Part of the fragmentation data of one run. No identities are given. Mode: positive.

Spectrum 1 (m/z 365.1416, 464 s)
163.0779[3],207.0562[4],243.1012[8],365.1409[100]

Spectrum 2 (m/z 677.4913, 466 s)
337.1095[20],338.1142[3],365.1418[36],366.1447[8],631.3999[1],675.4493[1],677.4920[100]

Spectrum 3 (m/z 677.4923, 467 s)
337.1091[18],338.1125[3],365.1420[36],366.1449[5],675.4710[1],677.4926[100]

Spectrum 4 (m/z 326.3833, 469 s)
184.2070[3],186.2241[19],187.2274[3],326.3831[100]

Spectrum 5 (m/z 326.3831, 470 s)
184.2084[2],186.2237[23],187.2277[3],326.3829[100]

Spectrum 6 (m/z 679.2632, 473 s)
337.1090[41],338.1150[8],365.1412[100],366.1442[20],367.1473[4],677.4919[63]

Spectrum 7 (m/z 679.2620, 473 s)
337.1089[46],338.1117[9],365.1410[100],366.1455[20],677.4916[82]

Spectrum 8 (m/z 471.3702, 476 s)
111.0821[2],123.1210[2],189.1150[2],215.0333[2],453.3469[3],469.3395[2],471.3713[100]

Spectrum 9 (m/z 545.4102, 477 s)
95.0873[1],117.0925[1],165.0931[1],175.1361[1],191.1100[1],233.0825[1],289.2519[1],337.1096[9],338.1151[1],389.2578[1],429.2905[1],447.2982[1],505.3482[1],543.3366[1],543.3991[1],545.4106[100]

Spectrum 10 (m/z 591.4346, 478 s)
411.3680[100],412.3723[29],413.3751[4],429.3783[4],589.4376[29],591.4399[2]

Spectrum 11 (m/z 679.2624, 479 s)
337.1089[51],338.1123[10],365.1410[100],366.1430[22],367.1459[3],677.4913[54]

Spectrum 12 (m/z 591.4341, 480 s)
411.3681[100],412.3719[31],413.3746[5],429.3781[4],589.4373[17]

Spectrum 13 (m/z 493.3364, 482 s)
89.0611[3],101.0611[2],133.0882[3],215.0239[3],293.1482[2],383.1312[4],439.1995[11],440.2029[2],449.3390[2],450.3262[2],491.3419[13],493.3361[100]

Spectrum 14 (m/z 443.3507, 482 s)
83.0869[32],85.1022[29],95.0861[37],109.1022[31],145.1025[38],147.1165[72],149.1346[28],173.1343[39],179.1474[28],199.1519[34],215.1397[39],227.1798[38],247.1744[38],269.2045[27],315.0942[30],389.1788[66],427.3695[51],441.3243[100]

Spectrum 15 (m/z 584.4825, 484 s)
85.1024[12],89.0621[90],133.0874[100],134.0905[12],135.1043[11],177.1145[57],197.2289[20],221.1407[14],227.1332[9],267.1626[15],285.2866[12],329.3089[13],337.1124[9],395.2130[10],483.3765[21],558.0211[13],567.4557[23],568.4637[24],581.3469[13],581.4060[12],582.4023[10],584.4813[14]

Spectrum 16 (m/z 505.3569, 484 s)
215.0902[1],337.1660[2],502.3283[3],502.3856[32],503.3503[3],503.3920[8],505.3584[100]

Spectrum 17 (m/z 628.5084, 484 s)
89.0620[88],133.0867[100],177.1139[51],329.3060[16],337.1153[28],365.1393[20],393.3383[16],415.2634[17],611.4819[26],625.0507[44],625.4200[35],626.4250[24]

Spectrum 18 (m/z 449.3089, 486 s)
217.1633[3],407.0657[4],417.3321[3],433.3052[3],447.3176[3],449.3089[100]

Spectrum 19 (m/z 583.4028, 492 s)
152.9971[7],162.9818[8],180.9910[39],181.9953[12],199.0033[9],219.0064[6],235.0027[31],236.0050[11],237.0575[7],244.9880[13],245.9946[6],262.9973[63],264.0022[41],265.0002[14],267.1587[7],292.0661[6],319.0583[7],320.0665[9],337.1082[8],450.2026[5],581.3983[5],583.4027[100]

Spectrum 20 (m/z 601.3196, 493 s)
159.0206[1],177.0303[3],179.0696[13],259.0367[17],260.0414[1],315.1003[40],316.1046[5],371.1282[2],443.1854[4],445.2006[2],471.1816[11],472.1835[2],489.1939[2],499.2498[11],500.2536[2],501.2654[4],527.2457[15],528.2462[3],545.2559[15],546.2597[4],599.4232[2],601.3196[100]

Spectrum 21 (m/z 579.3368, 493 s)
152.9962[6],162.9810[9],180.9916[47],181.9943[2],191.0121[2],199.0028[9],216.9915[7],219.0078[9],235.0029[35],237.0550[9],244.9873[18],262.9976[100],264.0008[8],275.0725[3],281.0084[4],291.0670[5],293.1186[3],319.0615[15],337.0738[3],375.1243[6],393.1359[5],449.1989[8]

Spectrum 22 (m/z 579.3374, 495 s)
152.9960[6],162.9805[8],180.9913[48],191.0115[2],199.0021[9],216.9921[7],219.0071[9],235.0028[35],236.0067[3],237.0546[9],244.9871[19],262.9978[100],264.0013[9],275.0708[3],281.0092[4],291.0649[4],293.1177[4],319.0608[14],337.0710[3],375.1257[4],393.1359[5],449.2004[7]

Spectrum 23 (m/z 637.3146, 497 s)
147.1187[7],239.0487[3],337.0276[21],338.0314[3],393.0907[31],394.0937[5],469.1243[5],525.1870[29],526.1904[7],581.2512[100],582.2534[33],583.2571[6],637.3137[43]

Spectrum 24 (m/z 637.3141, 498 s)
147.1182[9],239.0490[4],295.1124[3],337.0274[30],338.0296[3],393.0911[37],394.0937[7],469.1242[6],525.1871[32],526.1909[8],581.2509[100],582.2538[32],583.2571[6],637.3145[38]

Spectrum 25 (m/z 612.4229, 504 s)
117.0928[1],157.1026[2],171.1020[2],179.0667[2],180.9923[2],237.0556[2],259.0389[2],269.1400[4],275.0256[2],283.2676[3],315.0992[4],317.1770[2],331.0897[2],337.1046[1],389.1750[1],609.3370[4],609.4104[3],609.8730[1],610.3495[3],610.4141[2],610.4689[2],612.4236[100]

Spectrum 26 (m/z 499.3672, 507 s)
496.3640[4],496.5794[4],497.2896[3],497.3714[8],499.3671[100]

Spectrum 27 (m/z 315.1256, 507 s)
105.0349[35],149.0612[100],150.0649[11]

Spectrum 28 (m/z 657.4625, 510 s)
89.0634[1],177.1142[2],227.1337[1],309.2804[2],310.2874[1],311.2848[2],337.1099[3],338.1147[4],339.1121[1],340.1228[2],365.1460[1],655.4315[2],657.4627[100]

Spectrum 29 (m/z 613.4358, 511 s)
173.0980[1],213.1654[1],311.2929[1],317.1755[6],337.1058[2],427.3613[2],428.3644[1],610.3480[1],610.4143[1],611.3511[2],611.4165[15],611.9202[9],613.4365[100]

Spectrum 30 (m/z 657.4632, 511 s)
337.1048[3],338.1106[4],339.1146[3],340.1135[2],654.3982[2],655.4318[2],655.4682[4],657.4627[100]

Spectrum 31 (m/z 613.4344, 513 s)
317.1760[15],610.3439[4],610.4393[5],611.4114[22],611.9197[11],613.4373[100]

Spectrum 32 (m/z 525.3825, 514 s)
211.0948[8],522.6058[6],523.3676[36],523.6066[3],525.3831[100]

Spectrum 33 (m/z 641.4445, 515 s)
117.0905[4],297.2813[1],305.1606[4],325.2028[5],326.2021[1],337.1074[7],338.1113[1],389.2592[2],447.2968[2],563.3827[2],638.4373[2],638.9414[2],639.4322[2],639.4594[2],641.4449[100]

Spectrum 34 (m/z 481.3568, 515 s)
479.3211[6],479.3485[8],481.3577[100]

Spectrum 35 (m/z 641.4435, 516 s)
99.0815[1],117.0907[4],133.0869[1],149.0621[1],186.1255[3],305.1611[4],325.2010[7],326.2008[2],337.1108[6],338.1047[2],365.3501[1],389.2530[3],447.2955[1],505.3402[2],563.3822[2],638.4232[1],638.5114[1],639.3912[2],639.4559[2],641.4435[100]

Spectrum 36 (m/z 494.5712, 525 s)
493.3410[3],494.5693[100]

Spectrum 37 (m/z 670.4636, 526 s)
117.0896[4],153.0968[2],157.1250[2],175.1334[4],325.1979[3],365.1372[4],389.2601[2],447.3055[3],667.4067[4],667.4661[4],667.5194[11],668.4584[4],668.5189[7],670.4633[100]

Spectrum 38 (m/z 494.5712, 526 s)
149.0605[3],242.2867[4],337.1078[3],453.3364[5],477.3415[3],491.3734[3],494.5715[100]

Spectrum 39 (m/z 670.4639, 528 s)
117.0916[3],157.1207[1],175.1339[2],186.1284[1],233.1776[2],313.1962[1],325.1964[1],337.1096[2],365.1412[2],366.1426[1],389.2570[3],447.3011[1],505.3384[2],563.3957[1],667.5141[5],668.4549[2],668.5247[2],670.4648[100]

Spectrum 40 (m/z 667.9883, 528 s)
117.0931[60],157.1068[38],175.1337[65],186.1275[79],325.2001[37],331.2130[21],365.1418[75],389.2612[34],447.2970[79],505.3395[27],506.3466[19],563.3815[21],621.4286[50],622.4161[19],664.5008[26],665.4372[56],665.5035[100],666.4449[22]

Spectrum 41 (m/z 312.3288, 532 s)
71.0516[2],88.0777[22],95.0514[2],105.0344[18],116.1089[1],149.0610[47],150.0642[3],310.3187[2],312.3290[100]

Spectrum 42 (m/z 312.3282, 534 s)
71.0512[3],88.0772[12],105.0345[29],116.9720[3],118.9696[3],123.0802[2],135.0800[6],139.9907[4],149.0602[61],150.0600[3],312.3292[100]

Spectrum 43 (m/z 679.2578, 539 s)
117.0920[3],175.1335[2],337.1070[50],338.1115[7],365.1385[100],366.1418[21],367.1446[4]

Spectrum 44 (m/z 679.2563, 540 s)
108.0878[3],117.0914[4],157.1235[2],175.1349[2],337.1069[46],338.1110[9],365.1389[100],366.1419[21],367.1462[3]

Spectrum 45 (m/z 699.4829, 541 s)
99.0790[1],117.0919[4],157.1040[2],175.1341[2],184.0733[5],186.1248[2],233.1763[2],313.2056[1],331.2123[1],337.1104[2],371.2466[1],389.2575[2],447.2991[3],505.3355[2],506.3429[1],563.3828[2],564.3802[1],621.4180[1],679.4641[2],696.4921[1],697.4693[2],699.4850[100]

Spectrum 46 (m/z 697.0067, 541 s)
115.0747[15],117.0908[100],157.1055[31],157.1230[26],175.1358[27],186.1260[49],233.1769[41],313.1967[23],331.2064[24],337.1042[19],389.2531[46],447.2950[58],505.3323[50],506.3431[23],563.3842[35],621.4296[35],622.4222[20],679.4667[27],680.4683[15],693.4610[97],694.4764[39],695.4700[37]

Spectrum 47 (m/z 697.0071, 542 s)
115.0758[21],117.0922[100],157.1043[30],175.1331[58],186.1248[47],233.1766[23],313.2003[25],331.2086[23],337.1085[34],389.2531[83],401.2238[19],445.2814[20],447.2958[59],448.2981[25],505.3457[81],563.3807[60],621.4272[45],622.4274[21],679.4687[32],693.4670[97],694.4651[80],695.4778[65]

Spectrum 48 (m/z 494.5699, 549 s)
494.3915[1],494.5707[100]

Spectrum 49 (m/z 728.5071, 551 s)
117.0929[5],157.1011[2],157.1214[2],175.1351[4],184.0750[2],186.1243[2],233.1766[2],337.1057[1],389.2556[3],447.3014[2],505.3393[3],563.3798[2],621.4261[2],679.4714[2],724.9792[3],725.5029[39],725.8408[39],726.0474[1],726.1750[31],726.5102[15],726.8461[8],728.5060[100]

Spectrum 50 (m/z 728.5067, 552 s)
115.0751[1],117.0918[3],175.1328[2],184.0760[1],186.1253[2],233.1764[1],313.2023[1],331.2123[1],389.2533[3],447.2989[3],448.3024[1],505.3397[3],563.3801[2],621.4183[2],679.4651[2],724.9814[1],725.5049[24],725.8380[30],726.1750[24],726.5084[13],726.8404[4],728.5054[100]

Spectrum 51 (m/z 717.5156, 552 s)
117.0919[97],157.1040[36],157.1236[31],175.1333[81],186.1253[34],233.1768[39],313.2001[37],331.2075[37],371.2431[25],380.2496[23],389.2533[71],409.2693[27],438.2901[51],447.2976[100],467.3106[33],496.3341[24],505.3387[66],525.3570[32],563.3807[54],621.4211[62],622.4277[24],679.4614[34]

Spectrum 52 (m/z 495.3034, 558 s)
242.2819[2],495.3041[100]

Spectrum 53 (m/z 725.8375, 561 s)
117.0921[6],157.1042[3],186.1238[3],233.1764[4],380.2477[3],389.2530[8],409.2704[5],438.2893[10],447.2969[5],467.3118[4],496.3341[6],505.3400[3],525.3606[3],525.8603[3],554.3703[4],554.8742[3],563.3889[5],621.4255[3],679.4620[5],680.4669[3],723.3992[11],725.8387[100]

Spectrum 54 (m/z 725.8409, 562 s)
117.0916[7],157.1067[3],175.1346[4],186.1242[5],371.2443[3],380.2484[3],389.2515[5],409.2671[8],438.2910[6],438.7901[3],447.2941[4],467.3129[8],467.8178[3],496.3335[6],496.8312[3],525.3550[4],525.8651[3],621.4205[6],667.3281[3],679.4656[4],723.3992[16],725.8412[100]

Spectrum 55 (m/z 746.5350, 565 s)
99.0820[29],115.0756[33],117.0914[100],157.1053[40],157.1189[28],175.1329[71],186.1245[38],215.1475[19],233.1755[32],313.2008[24],331.2124[25],371.2433[24],389.2527[73],447.2960[89],448.2992[26],503.3229[18],505.3392[88],563.3790[59],621.4221[48],679.4634[40],737.5068[42],744.8474[20]

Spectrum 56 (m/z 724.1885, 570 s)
87.0467[49],115.0760[46],117.0915[99],175.1326[65],361.2736[75],380.2505[55],389.2530[76],409.2707[75],409.7730[56],438.2914[100],438.7921[65],447.2951[76],467.3134[76],496.3348[71],496.8374[50],505.3339[57],563.3806[69],621.4191[56],679.4587[72],720.4834[51],720.9870[56],721.5085[61]

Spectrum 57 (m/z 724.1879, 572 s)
117.0919[100],157.1041[53],157.1236[64],186.1254[51],233.1779[53],380.2464[50],389.2505[57],409.2695[79],438.2879[71],438.7967[43],447.2983[97],467.3102[82],467.8132[61],496.3335[85],505.3485[61],525.3584[48],563.3891[45],583.3940[41],583.9061[44],679.4641[55],721.4802[43],721.5260[50]

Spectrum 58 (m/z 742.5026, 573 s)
87.0451[3],115.0764[3],157.1228[3],203.1259[2],233.1783[3],337.1076[6],389.2529[4],417.2392[2],447.2947[4],467.3103[2],505.3445[4],525.3463[2],563.3793[2],621.4261[3],679.4649[2],719.4994[2],720.5166[2],737.4993[4],739.5063[2],739.5703[3],742.5026[100]

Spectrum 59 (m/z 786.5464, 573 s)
108.0856[2],115.0777[2],117.0911[6],157.1245[3],175.1322[4],184.0750[4],186.1251[2],215.1446[2],233.1755[2],337.1078[4],389.2539[4],447.2975[5],505.3409[3],563.3884[3],621.4224[3],622.4283[2],679.4646[2],680.4659[2],737.5009[2],783.5872[3],784.5933[2],786.5478[100]

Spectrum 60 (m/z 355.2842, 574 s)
284.2911[9],355.2844[100]

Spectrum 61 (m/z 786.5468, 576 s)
99.0810[1],117.0912[3],157.1045[2],175.1334[3],184.0733[1],186.1254[2],215.1467[1],233.1750[2],331.2137[2],337.1065[1],389.2544[3],447.2955[3],448.2994[1],505.3423[4],506.3392[1],563.3819[3],564.3852[1],621.4229[3],679.4610[2],680.4675[1],737.5090[2],786.5469[100]

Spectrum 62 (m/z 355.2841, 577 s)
115.9638[6],284.2934[5],290.8923[5],355.2834[100]

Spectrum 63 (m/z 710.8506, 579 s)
87.0456[4],108.0873[17],115.0758[11],117.0908[15],137.1095[11],157.1233[8],166.1277[5],175.1343[8],186.1221[6],233.1766[9],291.2173[4],313.1945[4],331.2127[5],337.1081[14],365.1376[100],366.1400[27],367.1436[7],389.2505[5],505.3373[7],679.4576[4],707.5001[6],708.4993[5]

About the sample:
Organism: Homo sapiens
Mass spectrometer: maXis
Preparation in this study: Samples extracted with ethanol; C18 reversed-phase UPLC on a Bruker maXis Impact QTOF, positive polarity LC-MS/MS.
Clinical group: healthy late preterm infant
Method: C18 RP-UPLC maXis Impact positive mode
Material: oral cavity swab
Tags: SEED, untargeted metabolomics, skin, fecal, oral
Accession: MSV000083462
